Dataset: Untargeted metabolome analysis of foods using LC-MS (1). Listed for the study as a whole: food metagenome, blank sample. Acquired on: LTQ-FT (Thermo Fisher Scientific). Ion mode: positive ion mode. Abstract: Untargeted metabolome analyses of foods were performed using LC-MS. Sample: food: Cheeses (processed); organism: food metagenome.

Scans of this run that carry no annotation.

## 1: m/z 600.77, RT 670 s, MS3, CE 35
532.7853 (0.314)
554.8200 (1.000)

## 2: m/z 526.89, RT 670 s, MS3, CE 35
390.8096 (0.142)
458.8521 (1.000)

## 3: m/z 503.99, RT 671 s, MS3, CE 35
368.1076 (1.000)
436.0008 (0.322)
457.9936 (0.094)

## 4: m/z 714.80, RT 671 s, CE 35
656.8329 (0.039)
668.6962 (1.000)
691.2034 (0.041)
696.8393 (0.037)

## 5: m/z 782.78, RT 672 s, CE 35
375.4085 (0.055)
646.7100 (0.074)
714.5919 (0.895)
715.2352 (0.151)
723.3148 (0.069)
735.7476 (0.109)
736.7669 (0.079)
748.8050 (1.000)
759.6496 (0.209)
774.6286 (0.056)

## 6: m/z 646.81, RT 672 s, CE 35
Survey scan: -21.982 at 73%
600.8480 (1.000)

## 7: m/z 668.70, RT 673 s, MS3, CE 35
600.2907 (0.045)
600.9694 (0.067)
622.8468 (1.000)

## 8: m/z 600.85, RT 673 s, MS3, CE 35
532.8432 (0.326)
554.8795 (1.000)

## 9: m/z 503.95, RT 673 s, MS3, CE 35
368.1624 (1.000)
436.0567 (0.416)
446.9136 (0.038)
457.9644 (0.082)

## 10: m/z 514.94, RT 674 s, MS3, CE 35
351.0078 (1.000)
368.7021 (0.045)

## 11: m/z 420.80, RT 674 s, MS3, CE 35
216.8430 (0.035)
226.9546 (0.048)
284.7191 (0.055)
294.8167 (0.034)
352.7555 (1.000)

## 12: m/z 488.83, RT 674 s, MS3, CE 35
216.9006 (0.039)
226.8867 (0.036)
352.8726 (0.438)
362.7840 (0.114)
420.8153 (1.000)

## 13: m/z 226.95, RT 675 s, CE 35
90.8107 (0.045)
158.8427 (1.000)

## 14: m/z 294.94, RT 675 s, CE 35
226.8806 (1.000)

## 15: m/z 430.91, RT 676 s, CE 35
226.9399 (0.117)
294.7734 (0.136)
362.8246 (1.000)

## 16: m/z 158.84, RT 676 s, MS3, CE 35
90.7897 (1.000)

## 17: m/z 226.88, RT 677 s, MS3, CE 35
90.8716 (0.050)
158.8712 (1.000)

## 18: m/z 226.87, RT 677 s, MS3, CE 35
158.9153 (1.000)

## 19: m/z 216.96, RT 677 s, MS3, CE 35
80.8115 (1.000)
90.8008 (0.169)
148.9463 (0.208)
158.9022 (0.034)

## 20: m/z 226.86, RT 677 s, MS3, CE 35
90.8413 (0.035)
158.8593 (1.000)

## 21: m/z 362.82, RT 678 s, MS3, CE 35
158.8984 (0.045)
226.9091 (1.000)
234.9105 (0.039)

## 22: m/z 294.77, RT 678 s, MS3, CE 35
226.8333 (1.000)

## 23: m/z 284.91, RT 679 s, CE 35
216.8708 (1.000)

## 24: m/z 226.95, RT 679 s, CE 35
90.8745 (0.038)
158.9223 (1.000)

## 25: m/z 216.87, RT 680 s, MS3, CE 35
80.8644 (1.000)
90.9154 (0.150)
148.8062 (0.194)
159.0022 (0.066)

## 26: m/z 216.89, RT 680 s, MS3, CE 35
80.8376 (1.000)
90.8368 (0.247)
148.8327 (0.246)
158.8644 (0.173)
211.1998 (0.033)

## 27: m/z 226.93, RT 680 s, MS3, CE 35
158.8028 (1.000)

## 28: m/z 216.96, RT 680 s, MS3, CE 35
80.7308 (0.156)
90.9961 (0.217)
148.8510 (1.000)

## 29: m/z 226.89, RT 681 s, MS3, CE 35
158.8951 (1.000)

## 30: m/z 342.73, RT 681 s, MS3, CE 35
216.9102 (1.000)
227.0214 (0.101)

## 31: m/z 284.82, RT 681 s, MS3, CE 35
216.8597 (1.000)
227.0927 (0.105)

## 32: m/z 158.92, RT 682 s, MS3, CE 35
90.8811 (1.000)

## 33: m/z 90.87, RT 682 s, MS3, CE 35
57.1074 (1.000)

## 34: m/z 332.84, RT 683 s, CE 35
206.9378 (0.093)
216.8698 (1.000)

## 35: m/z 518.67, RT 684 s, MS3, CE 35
382.8148 (0.169)
390.8554 (0.291)
392.7847 (1.000)
400.8092 (0.223)
402.7852 (0.365)
450.6779 (0.493)

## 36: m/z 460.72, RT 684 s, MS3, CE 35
218.9798 (0.042)
226.9874 (0.113)
334.8457 (0.077)
342.6802 (0.048)
392.8333 (1.000)
402.8076 (0.032)

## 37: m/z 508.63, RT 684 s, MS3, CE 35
372.7416 (0.059)
380.7432 (0.210)
382.8219 (0.948)
390.8415 (0.353)
392.7792 (1.000)
440.6805 (0.852)
450.3761 (0.045)

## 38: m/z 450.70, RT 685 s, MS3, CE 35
216.9158 (0.525)
218.8782 (0.158)
322.8987 (0.033)
324.7771 (0.059)
332.8327 (0.037)
334.8616 (0.124)
382.7613 (1.000)
392.8395 (0.036)

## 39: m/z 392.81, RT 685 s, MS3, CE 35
216.9727 (0.159)
256.8757 (0.515)
264.7985 (0.269)
266.8787 (1.000)
274.6769 (0.062)
276.9611 (0.165)
324.8475 (0.548)

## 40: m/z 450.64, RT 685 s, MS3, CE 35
216.9365 (0.622)
219.0399 (0.088)
333.0466 (0.042)
334.1864 (0.035)
334.8897 (0.084)
382.8137 (1.000)
392.7707 (0.174)

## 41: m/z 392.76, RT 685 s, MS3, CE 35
256.8598 (0.216)
266.6908 (0.725)
274.8551 (0.167)
277.3503 (0.094)
324.9507 (1.000)

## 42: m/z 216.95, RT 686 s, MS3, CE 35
80.7358 (1.000)
90.9445 (0.521)
159.1256 (0.088)

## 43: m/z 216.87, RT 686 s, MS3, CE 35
80.8799 (1.000)
90.9073 (0.275)
148.8935 (0.205)
158.9122 (0.181)

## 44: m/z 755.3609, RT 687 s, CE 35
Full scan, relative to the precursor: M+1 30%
328.1847 (0.149)
361.1493 (0.253)
489.3469 (0.152)
553.3992 (0.118)
559.4162 (1.000)
587.3724 (0.650)
626.6971 (0.096)
628.6218 (0.189)
686.5478 (0.320)
737.4169 (0.103)

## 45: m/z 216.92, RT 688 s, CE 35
80.8069 (1.000)
90.8566 (0.194)
148.7827 (0.208)
158.9092 (0.104)

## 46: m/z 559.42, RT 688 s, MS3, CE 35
289.1814 (0.110)
336.3359 (0.048)
339.2519 (0.272)
340.2202 (0.056)
357.3043 (0.328)
428.4028 (0.053)
450.3715 (1.000)
514.3823 (0.061)
541.4141 (0.054)
542.4399 (0.105)

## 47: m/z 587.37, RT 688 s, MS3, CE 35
339.2782 (0.065)
450.5385 (0.047)
543.5340 (0.234)
559.4387 (1.000)
569.4652 (0.566)

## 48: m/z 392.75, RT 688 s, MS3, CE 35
216.9382 (0.248)
218.9164 (0.062)
256.8558 (0.478)
264.8189 (0.268)
266.8333 (1.000)
274.8888 (0.107)
276.8203 (0.163)
324.8405 (0.813)
334.9147 (0.032)

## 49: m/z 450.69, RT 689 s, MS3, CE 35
216.9144 (0.593)
218.9807 (0.127)
324.9990 (0.113)
334.8890 (0.049)
382.8641 (1.000)
393.0140 (0.046)

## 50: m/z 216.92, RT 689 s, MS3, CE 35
80.8571 (1.000)
90.9025 (0.227)
149.0517 (0.077)
158.7989 (0.130)

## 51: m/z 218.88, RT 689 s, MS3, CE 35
80.3703 (0.130)
82.8090 (0.546)
90.8036 (0.441)
151.0038 (0.148)
158.8838 (1.000)

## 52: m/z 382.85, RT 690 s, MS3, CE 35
254.8947 (0.243)
256.8766 (1.000)
264.8199 (0.179)
266.6725 (0.229)
314.8651 (0.192)
322.9044 (0.088)

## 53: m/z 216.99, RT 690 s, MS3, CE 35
80.9571 (0.572)
123.1734 (1.000)

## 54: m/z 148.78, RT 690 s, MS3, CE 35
80.8278 (1.000)

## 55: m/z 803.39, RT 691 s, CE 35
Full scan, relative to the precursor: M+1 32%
387.2598 (0.385)
409.2938 (0.566)
607.5501 (0.446)
635.4767 (0.912)
724.7850 (0.239)
759.4544 (0.351)
781.6598 (0.546)
786.4703 (1.000)
793.5449 (0.314)
794.2927 (0.558)

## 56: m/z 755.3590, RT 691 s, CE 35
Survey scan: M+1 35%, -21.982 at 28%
328.2319 (0.163)
339.2078 (0.101)
361.2485 (0.288)
450.4186 (0.092)
489.4431 (0.147)
543.4023 (0.089)
553.4112 (0.108)
559.4249 (1.000)
587.3852 (0.784)
711.5773 (0.120)

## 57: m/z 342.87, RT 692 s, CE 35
216.8456 (1.000)
227.0270 (0.109)
273.9210 (0.042)

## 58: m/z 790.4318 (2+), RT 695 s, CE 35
712.7480 (0.209)
717.8288 (0.038)
760.6111 (0.069)
761.2979 (0.101)
769.4395 (0.062)
770.0812 (0.047)
772.9225 (0.116)
773.7330 (0.235)
781.9332 (1.000)
782.5799 (0.371)

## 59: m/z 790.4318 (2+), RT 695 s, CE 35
712.7506 (0.186)
713.6031 (0.039)
752.3438 (0.041)
760.9948 (0.120)
761.8720 (0.076)
769.7498 (0.081)
773.6697 (0.299)
774.5959 (0.042)
781.9512 (1.000)
782.6814 (0.525)

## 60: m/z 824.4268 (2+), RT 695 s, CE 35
591.1956 (0.367)
688.1954 (0.437)
696.5578 (0.781)
697.5505 (0.670)
707.9735 (0.395)
745.7431 (0.554)
756.6934 (0.490)
788.4053 (1.000)
814.8343 (0.617)
815.6881 (0.526)

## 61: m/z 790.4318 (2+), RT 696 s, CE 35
712.5223 (0.103)
713.1766 (0.144)
718.3029 (0.046)
761.2188 (0.167)
769.8181 (0.116)
772.9565 (0.063)
773.8066 (0.213)
774.8095 (0.047)
781.9581 (1.000)
782.8525 (0.857)

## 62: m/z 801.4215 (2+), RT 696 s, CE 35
569.3922 (0.074)
714.9327 (0.070)
723.6649 (0.667)
771.4423 (0.073)
772.2490 (0.132)
780.7674 (0.657)
784.2116 (0.200)
792.8188 (1.000)
793.5721 (0.231)
1016.6367 (0.061)

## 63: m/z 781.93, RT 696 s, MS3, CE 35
704.2426 (0.106)
709.1398 (0.129)
712.6674 (0.128)
717.9448 (0.125)
752.4300 (0.069)
760.8027 (0.176)
764.2992 (0.093)
765.0322 (0.103)
773.2974 (1.000)
774.0786 (0.177)

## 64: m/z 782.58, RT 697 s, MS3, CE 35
704.0742 (0.052)
709.3029 (0.129)
712.6966 (0.152)
718.2253 (0.143)
752.4447 (0.062)
760.8113 (0.121)
764.4370 (0.075)
765.1667 (0.097)
773.3477 (1.000)
774.0787 (0.181)

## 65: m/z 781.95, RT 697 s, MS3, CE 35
703.7487 (0.126)
709.2014 (0.109)
712.4719 (0.113)
718.2248 (0.100)
752.2736 (0.095)
760.4494 (0.090)
761.3901 (0.081)
764.7434 (0.211)
773.2782 (1.000)
774.1349 (0.189)

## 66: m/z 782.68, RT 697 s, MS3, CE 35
704.1393 (0.075)
709.1664 (0.130)
712.7224 (0.099)
718.2676 (0.170)
752.1066 (0.093)
760.7376 (0.115)
764.8022 (0.113)
765.5790 (0.097)
773.3880 (1.000)
774.1503 (0.424)

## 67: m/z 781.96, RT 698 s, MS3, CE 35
600.2776 (0.081)
704.1106 (0.103)
709.3928 (0.122)
713.0285 (0.250)
718.2835 (0.143)
751.9539 (0.155)
760.8919 (0.166)
764.6916 (0.133)
773.4052 (1.000)
774.1971 (0.498)

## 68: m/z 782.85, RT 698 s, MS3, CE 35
704.3333 (0.145)
709.3545 (0.143)
712.5546 (0.100)
718.7979 (0.116)
752.2350 (0.148)
760.3896 (0.084)
761.2035 (0.188)
764.8698 (0.149)
773.4051 (1.000)
774.2399 (0.600)

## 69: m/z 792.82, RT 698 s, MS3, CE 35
528.4210 (0.155)
623.5178 (0.139)
714.9264 (0.143)
723.8231 (0.117)
728.9620 (0.166)
763.3933 (0.163)
771.4371 (0.748)
772.0628 (0.366)
784.2734 (1.000)
785.1478 (0.132)

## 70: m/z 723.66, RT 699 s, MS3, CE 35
458.4878 (0.072)
595.9316 (0.086)
611.1774 (0.227)
615.0223 (0.079)
655.2832 (0.085)
659.6342 (0.084)
690.4214 (0.096)
705.7701 (0.106)
714.8221 (1.000)
715.6612 (0.223)

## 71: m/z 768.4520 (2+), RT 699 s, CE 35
621.5427 (0.162)
638.2474 (0.145)
647.2728 (1.000)
750.9161 (0.190)
751.6591 (0.163)
759.9395 (0.749)
760.7601 (0.219)
857.7004 (0.219)
1154.8644 (0.174)
1292.8475 (0.314)

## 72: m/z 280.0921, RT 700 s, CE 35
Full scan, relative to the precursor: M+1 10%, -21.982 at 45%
104.0150 (0.253)
221.0169 (1.000)

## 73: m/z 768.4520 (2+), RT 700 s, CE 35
364.3685 (0.145)
621.5912 (0.336)
638.1864 (0.278)
647.2339 (1.000)
750.9009 (0.190)
759.6964 (0.720)
857.6556 (0.149)
1282.7649 (0.205)
1292.7948 (0.269)
1293.8263 (0.185)

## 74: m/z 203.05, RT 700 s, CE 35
82.8420 (0.346)
115.9836 (0.056)
125.6938 (0.208)
142.8790 (0.938)
185.2048 (1.000)

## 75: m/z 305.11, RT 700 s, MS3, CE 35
184.9014 (0.057)
245.0049 (1.000)
275.1397 (0.091)

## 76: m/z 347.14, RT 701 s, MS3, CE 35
129.1868 (0.073)
185.0049 (0.847)
203.1009 (0.919)
207.9023 (0.105)
257.2474 (0.151)
274.9203 (0.062)
286.8764 (0.048)
299.3745 (0.103)
317.1447 (1.000)
329.1241 (0.084)

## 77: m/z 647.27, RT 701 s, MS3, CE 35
254.2202 (0.120)
519.4976 (0.238)
561.8411 (0.138)
564.5093 (0.217)
569.7958 (0.149)
583.0254 (0.228)
628.8635 (0.101)
629.9952 (0.250)
638.2131 (1.000)
638.8965 (0.271)

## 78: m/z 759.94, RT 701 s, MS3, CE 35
305.3233 (0.419)
364.2931 (1.000)
365.4007 (0.424)
508.9984 (0.316)
552.7960 (0.520)
573.0609 (0.352)
638.3563 (0.517)
639.0938 (0.578)
647.1822 (0.318)
751.5339 (0.419)

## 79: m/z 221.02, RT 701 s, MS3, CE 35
146.9135 (0.246)
177.0477 (1.000)
178.4562 (0.040)

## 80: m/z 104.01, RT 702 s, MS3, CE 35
60.0447 (1.000)

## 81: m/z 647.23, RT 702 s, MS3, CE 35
364.0010 (0.084)
519.4965 (0.206)
521.8304 (0.076)
564.3227 (0.081)
568.9896 (0.137)
569.7879 (0.059)
624.9963 (0.071)
632.9122 (0.072)
638.2822 (1.000)
638.9908 (0.107)

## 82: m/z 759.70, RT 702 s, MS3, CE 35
364.4357 (0.272)
572.8423 (0.418)
624.6371 (0.237)
632.6164 (0.237)
638.0858 (0.448)
638.8211 (0.199)
647.7800 (0.208)
695.8104 (0.222)
742.6495 (0.407)
751.1057 (1.000)

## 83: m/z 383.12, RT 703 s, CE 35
203.0916 (0.236)
253.9917 (0.115)
365.3571 (0.182)
366.1061 (1.000)

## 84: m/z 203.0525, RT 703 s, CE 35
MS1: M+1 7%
142.9494 (0.516)
143.9307 (0.088)
185.1179 (1.000)

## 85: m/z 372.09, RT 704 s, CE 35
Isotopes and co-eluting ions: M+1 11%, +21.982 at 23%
192.0319 (1.000)

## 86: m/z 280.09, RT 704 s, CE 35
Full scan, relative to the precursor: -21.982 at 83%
103.9782 (0.285)
221.0795 (1.000)

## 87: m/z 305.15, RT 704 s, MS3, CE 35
184.9807 (0.045)
245.0542 (1.000)
275.1155 (0.034)
286.9787 (0.060)

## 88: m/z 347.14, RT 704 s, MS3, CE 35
131.5511 (0.071)
185.0720 (1.000)
203.0339 (0.890)
245.0371 (0.099)
257.1253 (0.038)
258.9996 (0.209)
317.1836 (0.743)
329.1271 (0.048)

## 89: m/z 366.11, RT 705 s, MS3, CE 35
175.0208 (0.159)
214.0975 (1.000)
338.0390 (0.145)

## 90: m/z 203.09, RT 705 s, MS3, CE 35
143.1752 (1.000)

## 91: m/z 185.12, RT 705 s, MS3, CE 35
84.1672 (1.000)

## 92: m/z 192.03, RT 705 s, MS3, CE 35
173.9837 (1.000)
175.0165 (0.262)

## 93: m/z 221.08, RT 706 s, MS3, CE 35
146.8612 (0.228)
176.9334 (1.000)
193.2383 (0.051)

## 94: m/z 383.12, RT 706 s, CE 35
203.0113 (0.354)
254.0195 (0.100)
365.3849 (0.185)
366.0815 (1.000)

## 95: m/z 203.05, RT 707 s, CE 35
80.9216 (0.157)
112.8865 (0.214)
142.9858 (1.000)
169.0828 (0.209)
185.0804 (0.780)

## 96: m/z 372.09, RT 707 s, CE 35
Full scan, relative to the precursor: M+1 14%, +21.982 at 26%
191.9548 (1.000)

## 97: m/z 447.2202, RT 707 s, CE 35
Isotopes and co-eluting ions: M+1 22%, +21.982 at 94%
248.0928 (0.191)
301.1945 (0.060)
412.3368 (0.066)
429.2578 (1.000)

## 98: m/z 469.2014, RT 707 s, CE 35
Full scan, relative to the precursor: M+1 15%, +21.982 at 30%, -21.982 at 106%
295.2615 (0.118)
323.2179 (0.240)
341.1893 (0.280)
408.2859 (0.080)
424.2999 (0.309)
425.3571 (0.113)
434.3316 (0.044)
451.1802 (0.056)
452.3145 (1.000)
453.3439 (0.057)

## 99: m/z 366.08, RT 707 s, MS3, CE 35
174.9422 (0.124)
214.0758 (1.000)
337.9882 (0.125)

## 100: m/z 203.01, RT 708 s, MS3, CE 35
152.3561 (1.000)
172.6688 (0.417)

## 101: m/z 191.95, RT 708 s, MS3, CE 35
173.9120 (1.000)
174.9882 (0.332)

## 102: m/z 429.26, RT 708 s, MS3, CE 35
212.9956 (0.066)
230.1330 (0.254)
266.1465 (0.227)
283.1413 (0.056)
411.4163 (0.177)
412.3414 (1.000)

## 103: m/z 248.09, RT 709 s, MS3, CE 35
147.0349 (0.215)
169.9154 (0.057)
195.0489 (0.042)
212.3849 (0.059)
213.0337 (0.351)
230.0634 (0.862)
231.1220 (1.000)

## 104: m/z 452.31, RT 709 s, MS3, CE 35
279.1116 (0.185)
295.2441 (0.308)
305.2222 (0.059)
323.1360 (1.000)
380.1625 (0.078)
381.3565 (0.037)
408.2552 (0.611)
424.3479 (0.972)
434.2828 (0.415)
435.2986 (0.082)

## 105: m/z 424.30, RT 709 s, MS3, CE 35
240.2052 (0.304)
279.1325 (0.363)
295.2342 (0.316)
322.6373 (0.329)
323.3313 (0.610)
341.3262 (0.317)
380.3400 (1.000)
406.3068 (0.360)
407.2960 (0.137)
408.2071 (0.549)

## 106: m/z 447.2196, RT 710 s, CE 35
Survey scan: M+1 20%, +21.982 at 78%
248.1400 (0.185)
301.2217 (0.079)
412.2574 (0.080)
429.2730 (1.000)

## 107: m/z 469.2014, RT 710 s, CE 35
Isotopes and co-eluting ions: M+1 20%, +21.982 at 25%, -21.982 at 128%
279.0974 (0.038)
295.2010 (0.129)
323.1570 (0.310)
341.2588 (0.275)
397.3761 (0.038)
408.2701 (0.073)
424.3232 (0.331)
425.2762 (0.099)
434.2699 (0.077)
452.2742 (1.000)

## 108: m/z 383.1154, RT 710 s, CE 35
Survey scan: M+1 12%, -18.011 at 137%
203.0068 (0.667)
254.0304 (0.083)
364.4413 (0.046)
365.3335 (0.218)
366.1309 (1.000)

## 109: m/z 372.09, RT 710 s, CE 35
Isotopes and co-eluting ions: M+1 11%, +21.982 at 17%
191.9722 (1.000)

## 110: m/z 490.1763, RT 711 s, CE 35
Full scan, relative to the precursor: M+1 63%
147.9286 (1.000)
245.0944 (0.081)
250.1466 (0.077)
325.2137 (0.162)
343.2338 (0.177)
356.2787 (0.127)
454.2597 (0.147)
471.4348 (0.440)
472.3907 (0.332)
473.2386 (0.097)

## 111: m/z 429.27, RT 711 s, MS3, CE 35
213.0349 (0.052)
230.1319 (0.249)
265.6540 (0.057)
266.2570 (0.186)
283.0854 (0.069)
394.2467 (0.041)
411.4842 (0.229)
412.3565 (1.000)

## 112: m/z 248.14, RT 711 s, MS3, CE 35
146.9969 (0.183)
169.9003 (0.086)
186.9961 (0.035)
195.0760 (0.039)
213.0542 (0.300)
230.1060 (0.779)
231.1083 (1.000)

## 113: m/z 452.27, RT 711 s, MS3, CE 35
279.1593 (0.189)
295.1744 (0.263)
305.1773 (0.064)
323.2384 (1.000)
380.1470 (0.050)
408.3249 (0.505)
417.3093 (0.041)
424.2568 (0.892)
434.2498 (0.402)
435.2008 (0.053)

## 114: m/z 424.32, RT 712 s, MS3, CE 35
222.0957 (0.381)
279.0995 (0.264)
295.2448 (0.688)
323.2558 (1.000)
341.3009 (0.471)
379.7206 (0.251)
380.3366 (0.948)
389.2386 (0.449)
406.2001 (0.526)
408.2978 (0.573)

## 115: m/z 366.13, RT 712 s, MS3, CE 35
174.9388 (0.165)
213.9457 (1.000)
253.9020 (0.045)
338.1488 (0.119)

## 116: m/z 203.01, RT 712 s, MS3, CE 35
164.9475 (1.000)

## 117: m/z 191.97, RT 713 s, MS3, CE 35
173.9169 (1.000)
174.9646 (0.290)

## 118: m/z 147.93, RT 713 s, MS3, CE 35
101.7942 (0.099)
129.9275 (1.000)
130.7659 (0.094)
